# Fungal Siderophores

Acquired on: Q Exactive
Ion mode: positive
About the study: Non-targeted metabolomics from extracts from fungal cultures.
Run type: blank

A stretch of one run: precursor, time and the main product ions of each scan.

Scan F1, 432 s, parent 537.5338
    281.294 / 34.6
    282.278 / 100.0
    299.305 / 22.5
    537.534 / 9.6

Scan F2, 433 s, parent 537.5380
    281.294 / 27.0
    282.278 / 100.0
    299.305 / 24.1
    537.533 / 8.1

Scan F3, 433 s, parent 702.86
    90.976 / 40.0
    158.964 / 55.9
    226.951 / 100.0
    227.200 / 4.9
    294.938 / 5.5
    362.925 / 22.3
    369.885 / 1.0
    430.910 / 6.0

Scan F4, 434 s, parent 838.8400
    90.977 / 27.1
    153.124 / 1.7
    158.964 / 44.4
    159.857 / 1.6
    200.896 / 1.7
    226.951 / 100.0
    294.937 / 2.8
    362.925 / 23.1
    394.851 / 1.7
    430.913 / 21.1
    447.845 / 1.7
    640.295 / 1.9

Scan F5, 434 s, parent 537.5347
    281.294 / 33.3
    282.278 / 100.0
    299.305 / 20.7
    356.209 / 1.0
    537.535 / 10.8

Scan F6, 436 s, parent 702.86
    90.977 / 36.9
    158.964 / 49.3
    226.951 / 100.0
    227.199 / 2.9
    294.937 / 5.7
    362.926 / 20.9
    430.914 / 4.6

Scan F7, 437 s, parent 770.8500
    90.977 / 36.0
    158.964 / 48.2
    226.951 / 100.0
    294.938 / 7.1
    362.927 / 18.4
    398.697 / 1.7
    430.912 / 9.7
    520.610 / 1.7
    705.857 / 2.1

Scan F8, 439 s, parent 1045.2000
    91.057 / 88.0
    149.045 / 28.3
    167.055 / 100.0
    221.086 / 14.1
    225.043 / 23.6
    239.095 / 61.9
    240.097 / 8.6
    299.061 / 23.7
    300.062 / 5.7
    344.977 / 18.3
    359.030 / 5.6
    372.065 / 5.1
    418.997 / 8.2
    419.994 / 10.6
    437.193 / 5.1
    588.998 / 5.3
    595.933 / 5.9
    711.257 / 5.2

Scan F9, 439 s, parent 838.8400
    90.976 / 25.8
    158.964 / 38.8
    208.211 / 1.5
    226.951 / 100.0
    228.844 / 1.9
    294.937 / 6.8
    362.926 / 22.9
    430.913 / 18.6
    498.897 / 2.7
    676.893 / 1.7
    711.369 / 2.0
    755.043 / 1.9

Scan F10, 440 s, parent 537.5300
    82.032 / 1.1
    143.101 / 1.1
    281.294 / 32.3
    282.278 / 100.0
    299.063 / 1.1
    299.304 / 27.5
    342.386 / 1.4
    439.028 / 1.3
    537.535 / 10.8

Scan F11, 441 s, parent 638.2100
    228.251 / 5.8
    283.262 / 100.0
    310.309 / 6.0
    311.294 / 92.4
    353.927 / 6.1
    373.929 / 5.5

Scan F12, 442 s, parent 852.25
    91.057 / 100.0
    149.045 / 14.7
    167.055 / 90.9
    169.052 / 11.7
    225.043 / 29.9
    239.094 / 51.1
    240.095 / 12.4
    285.009 / 13.7
    299.060 / 30.0
    300.062 / 10.4
    355.069 / 26.5
    359.028 / 12.9
    416.035 / 9.4
    429.089 / 10.0
    460.951 / 12.7
    462.950 / 33.0
    551.024 / 11.6
    639.090 / 11.7

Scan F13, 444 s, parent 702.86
    90.977 / 40.4
    158.964 / 53.6
    226.951 / 100.0
    227.200 / 1.5
    294.938 / 6.6
    362.926 / 22.5
    430.912 / 7.2

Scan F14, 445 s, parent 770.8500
    90.977 / 36.9
    158.964 / 44.5
    183.978 / 1.5
    186.168 / 1.4
    226.951 / 100.0
    294.938 / 6.0
    312.186 / 1.6
    362.925 / 17.3
    430.912 / 8.8
    448.205 / 1.7
    450.773 / 1.5
    583.390 / 1.7

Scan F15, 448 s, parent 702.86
    90.976 / 40.6
    158.964 / 50.1
    226.951 / 100.0
    227.200 / 3.1
    294.938 / 5.7
    362.926 / 16.5
    430.912 / 5.9
    597.934 / 1.0

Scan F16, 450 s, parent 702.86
    90.976 / 37.5
    158.964 / 47.7
    226.951 / 100.0
    227.199 / 1.8
    294.938 / 6.7
    362.926 / 21.0
    430.915 / 7.2

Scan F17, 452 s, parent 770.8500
    90.929 / 1.4
    90.976 / 42.9
    158.964 / 51.4
    178.845 / 1.9
    226.951 / 100.0
    294.938 / 6.8
    345.313 / 2.0
    362.925 / 22.1
    430.913 / 7.7

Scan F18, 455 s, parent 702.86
    90.976 / 44.8
    158.964 / 48.4
    226.951 / 100.0
    227.201 / 5.4
    294.938 / 4.6
    362.926 / 21.1
    430.912 / 5.7

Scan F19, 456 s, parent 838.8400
    90.976 / 28.5
    100.947 / 1.4
    100.955 / 1.6
    158.964 / 46.2
    183.119 / 1.4
    214.959 / 1.5
    226.929 / 3.4
    226.951 / 100.0
    294.938 / 2.6
    322.697 / 1.6
    362.926 / 24.1
    430.912 / 18.8

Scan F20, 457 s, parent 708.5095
    136.869 / 2.2
    177.832 / 2.6
    200.953 / 8.9
    327.079 / 10.1
    380.139 / 2.8
    383.142 / 23.2
    439.202 / 50.3
    488.492 / 2.9
    495.265 / 100.0
    551.328 / 51.4
    607.390 / 53.5
    663.454 / 33.8

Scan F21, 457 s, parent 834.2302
    91.057 / 100.0
    149.044 / 29.7
    167.055 / 78.5
    221.084 / 30.0
    225.043 / 28.6
    239.095 / 67.0
    241.092 / 16.9
    285.008 / 35.8
    299.061 / 87.5
    300.062 / 18.1
    301.058 / 21.6
    344.975 / 9.6
    355.070 / 86.3
    356.069 / 28.3
    357.069 / 50.7
    359.026 / 29.4
    418.995 / 19.0
    534.972 / 16.1

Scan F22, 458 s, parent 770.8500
    90.976 / 32.2
    138.139 / 1.8
    158.964 / 41.3
    226.951 / 100.0
    238.064 / 1.4
    247.734 / 1.6
    362.926 / 16.4
    430.911 / 2.7
    496.903 / 2.0
    586.580 / 1.6
    692.976 / 1.6

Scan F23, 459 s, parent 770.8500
    90.976 / 35.1
    116.150 / 1.4
    158.964 / 47.3
    218.273 / 1.4
    226.951 / 100.0
    294.938 / 2.9
    362.925 / 21.4
    430.913 / 12.6

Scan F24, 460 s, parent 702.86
    90.976 / 36.6
    158.964 / 48.1
    226.951 / 100.0
    227.201 / 1.9
    294.938 / 5.8
    362.925 / 20.8
    430.913 / 4.7
    467.071 / 1.2

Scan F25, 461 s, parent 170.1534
    111.117 / 18.6
    128.143 / 100.0
    170.154 / 86.0

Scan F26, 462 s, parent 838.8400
    90.976 / 31.9
    158.964 / 46.9
    226.951 / 100.0
    294.938 / 5.0
    362.926 / 24.6
    430.913 / 19.2
    498.898 / 2.1

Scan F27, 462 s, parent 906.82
    90.977 / 30.0
    158.964 / 47.9
    226.951 / 100.0
    294.938 / 3.8
    362.926 / 20.1
    430.913 / 21.7
    498.900 / 3.5

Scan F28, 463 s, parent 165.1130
    83.060 / 16.5
    107.060 / 81.5
    124.087 / 34.0
    138.992 / 1.1
    140.991 / 2.0
    141.985 / 4.4
    141.995 / 1.1
    148.087 / 100.0
    165.113 / 58.8

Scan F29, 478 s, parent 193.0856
    87.044 / 2.5
    91.054 / 3.5
    107.960 / 1.6
    132.057 / 1.7
    147.080 / 20.5
    175.075 / 100.0
    193.086 / 37.8

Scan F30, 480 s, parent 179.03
    89.060 / 2.9
    96.937 / 3.3
    97.966 / 2.4
    102.948 / 3.2
    120.982 / 3.7
    121.966 / 3.6
    138.992 / 100.0
    140.951 / 4.3
    155.975 / 20.2
